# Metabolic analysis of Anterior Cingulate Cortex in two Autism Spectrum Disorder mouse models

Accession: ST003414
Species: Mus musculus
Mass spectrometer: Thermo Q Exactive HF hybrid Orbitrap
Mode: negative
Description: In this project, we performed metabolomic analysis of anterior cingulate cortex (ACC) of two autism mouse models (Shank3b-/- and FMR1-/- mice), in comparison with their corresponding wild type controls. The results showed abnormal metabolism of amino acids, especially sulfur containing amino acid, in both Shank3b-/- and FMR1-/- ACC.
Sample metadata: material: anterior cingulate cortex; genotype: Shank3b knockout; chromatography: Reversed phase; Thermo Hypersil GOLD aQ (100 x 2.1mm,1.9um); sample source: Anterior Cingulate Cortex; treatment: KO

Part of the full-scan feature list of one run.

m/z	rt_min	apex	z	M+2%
750.5468	16.17	1.1e6	1	-
548.4074	16.17	1.1e6	-	-
593.4110	16.17	5.1e5	1	19
223.0289	16.17	4.1e5	-	-
561.4209	16.17	4.0e5	1	16
349.2242	16.17	3.4e5	-	-
874.4719	16.17	3.2e5	1	-
796.5473	16.17	2.5e5	-	-
728.5263	16.17	2.0e5	1	-
819.6870	16.17	1.9e5	3	-
200.9897	16.17	1.9e5	-	-
663.3582	16.17	1.5e5	1	-
862.4353	16.17	1.5e5	-	-
933.5897	16.17	1.3e5	-	-
819.6693	16.17	1.3e5	-	-
994.5542	16.17	1.3e5	-	-
759.3890	16.17	1.3e5	1	47
925.5782	16.17	1.1e5	-	-
699.3661	16.18	7.0e5	1	30
605.4286	16.18	6.4e5	-	-
501.1844	16.18	2.2e5	1	-
274.9723	16.18	1.9e5	-	-
259.9998	16.18	1.5e5	-	-
714.3805	16.18	1.4e5	-	-
746.5652	16.18	1.2e5	-	-
108.9967	16.20	4.5e5	-	-
989.5404	16.20	2.4e5	-	-
806.5842	16.20	1.6e5	-	-
302.2910	16.20	1.5e5	-	-
892.5325	16.20	1.4e5	-	-
794.5488	16.21	6.2e5	-	-
759.5753	16.21	2.9e5	-	-
779.5825	16.21	2.8e5	-	-
536.5059	16.21	2.2e5	1	-
115.8991	16.21	2.0e5	-	-
604.4314	16.21	1.6e5	-	-
394.2337	16.21	1.4e5	-	-
701.5070	16.21	1.4e5	-	-
706.6364	16.21	1.2e5	-	-
756.4899	16.21	1.1e5	-	-
